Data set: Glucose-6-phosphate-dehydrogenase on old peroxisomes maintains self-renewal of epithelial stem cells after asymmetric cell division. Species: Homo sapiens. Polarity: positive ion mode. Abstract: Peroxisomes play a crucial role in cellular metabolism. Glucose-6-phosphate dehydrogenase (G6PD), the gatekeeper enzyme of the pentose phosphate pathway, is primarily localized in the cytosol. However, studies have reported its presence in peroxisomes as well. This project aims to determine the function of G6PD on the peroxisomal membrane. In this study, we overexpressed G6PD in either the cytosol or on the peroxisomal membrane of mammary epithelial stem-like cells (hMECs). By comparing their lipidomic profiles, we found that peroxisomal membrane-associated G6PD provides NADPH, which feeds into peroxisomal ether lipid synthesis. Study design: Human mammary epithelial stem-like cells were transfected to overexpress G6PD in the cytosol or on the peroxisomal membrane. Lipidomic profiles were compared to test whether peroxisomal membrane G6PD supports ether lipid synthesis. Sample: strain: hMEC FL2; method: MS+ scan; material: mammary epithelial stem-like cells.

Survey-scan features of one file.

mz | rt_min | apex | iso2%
402.100 | 0.30 | 1.1e4 | -
476.300 | 0.68 | 5.8e4 | -
564.300 | 0.71 | 7.0e4 | -
520.300 | 0.75 | 6.1e4 | -
432.300 | 1.08 | 1.6e4 | -
476.300 | 1.22 | 1.3e4 | -
402.300 | 1.29 | 9.4e3 | -
420.300 | 1.32 | 1.2e4 | -
452.300 | 1.36 | 8.7e4 | -
420.300 | 2.34 | 9.0e3 | -
530.400 | 2.78 | 8.8e4 | -
530.300 | 2.81 | 1.5e5 | -
487.300 | 2.85 | 1.1e5 | -
531.400 | 2.88 | 2.1e4 | -
404.100 | 2.88 | 1.2e4 | -
529.300 | 2.92 | 4.0e5 | -
486.300 | 2.92 | 1.0e4 | -
528.400 | 2.98 | 2.2e4 | -
488.300 | 3.02 | 2.9e4 | -
529.400 | 3.12 | 1.4e5 | -
530.400 | 3.39 | 2.7e4 | -
487.300 | 4.17 | 7.3e3 | -
530.300 | 4.20 | 1.1e4 | -
432.300 | 4.51 | 6.6e3 | -
418.300 | 5.22 | 7.9e3 | -
420.300 | 6.95 | 1.6e4 | -
402.100 | 6.95 | 1.2e4 | -
436.300 | 6.98 | 8.1e3 | -
434.300 | 7.19 | 1.1e4 | -
420.100 | 7.42 | 1.2e4 | -
548.300 | 7.83 | 7.6e3 | -
408.100 | 9.19 | 1.0e4 | -
446.300 | 9.19 | 6.7e3 | -
678.400 | 9.46 | 1.8e4 | -
536.100 | 11.29 | 2.6e4 | -
610.100 | 12.75 | 7.9e4 | -
663.400 | 12.88 | 5.2e4 | -
680.400 | 12.92 | 1.4e5 | -
612.400 | 14.81 | 4.2e4 | -
813.700 | 15.59 | 7.3e4 | -
402.300 | 15.59 | 1.1e4 | -
422.300 | 15.93 | 1.2e4 | -
647.400 | 16.54 | 2.9e4 | -
815.700 | 17.09 | 6.2e4 | -
816.700 | 17.22 | 2.6e4 | -
420.300 | 17.39 | 1.4e4 | -
418.300 | 17.87 | 1.0e4 | -
680.400 | 19.12 | 6.9e3 | -
422.300 | 19.22 | 1.0e4 | -
416.300 | 19.53 | 8.6e3 | -
406.100 | 19.56 | 9.8e3 | -
430.300 | 20.20 | 6.5e3 | -
880.700 | 20.51 | 6.9e4 | -
418.300 | 20.51 | 9.0e3 | -
408.100 | 20.75 | 7.1e3 | -
403.100 | 20.78 | 5.5e3 | -
680.400 | 20.85 | 1.2e4 | -
820.700 | 21.09 | 4.9e4 | -
847.700 | 21.12 | 3.1e4 | -
830.800 | 21.43 | 1.1e6 | -
831.700 | 21.43 | 3.7e5 | -
828.700 | 21.43 | 8.7e4 | -
832.800 | 21.43 | 6.4e4 | -
823.700 | 21.43 | 6.3e4 | -
871.800 | 21.46 | 4.7e4 | -
848.700 | 21.49 | 2.5e5 | -
874.700 | 21.49 | 1.6e5 | -
875.800 | 21.56 | 2.0e5 | -
900.800 | 21.56 | 6.3e4 | -
876.700 | 21.73 | 5.8e5 | -
830.800 | 21.73 | 3.4e4 | -
902.800 | 21.76 | 5.6e5 | -
876.800 | 21.80 | 3.1e5 | -
878.800 | 21.97 | 5.0e5 | -
852.700 | 21.97 | 1.1e5 | -
904.800 | 22.00 | 5.5e5 | -
906.800 | 22.00 | 1.6e5 | -
930.800 | 22.00 | 1.6e5 | -
906.800 | 22.14 | 2.4e5 | -
932.800 | 22.17 | 1.2e5 | -
880.800 | 22.17 | 1.0e5 | -
960.900 | 22.34 | 5.9e4 | -
962.900 | 22.48 | 3.2e4 | -
988.900 | 22.51 | 5.8e4 | -
964.900 | 22.51 | 8.2e3 | -
990.900 | 22.68 | 2.6e4 | -
408.300 | 22.75 | 5.1e3 | -
422.100 | 22.82 | 4.3e3 | -
680.400 | 23.63 | 9.7e3 | -
408.300 | 23.70 | 4.0e3 | -
404.300 | 23.93 | 5.2e3 | -
418.300 | 24.34 | 6.0e3 | -
408.300 | 24.41 | 3.8e3 | -
450.300 | 24.85 | 3.7e3 | -
420.300 | 24.92 | 4.5e3 | -
414.300 | 25.02 | 3.4e3 | -
681.400 | 25.05 | 4.0e3 | -
430.300 | 25.12 | 4.6e3 | -
402.300 | 25.49 | 5.7e3 | -
450.300 | 25.59 | 3.3e3 | -
680.400 | 26.10 | 7.4e3 | -
427.100 | 26.10 | 2.7e3 | -
420.300 | 26.24 | 7.0e3 | -
402.100 | 26.75 | 8.3e3 | -
404.100 | 27.22 | 9.2e3 | -
420.300 | 28.88 | 1.0e4 | -
404.300 | 29.43 | 9.7e3 | -
404.100 | 30.31 | 1.0e4 | -
448.300 | 30.68 | 7.8e3 | -
418.300 | 31.09 | 1.3e4 | -
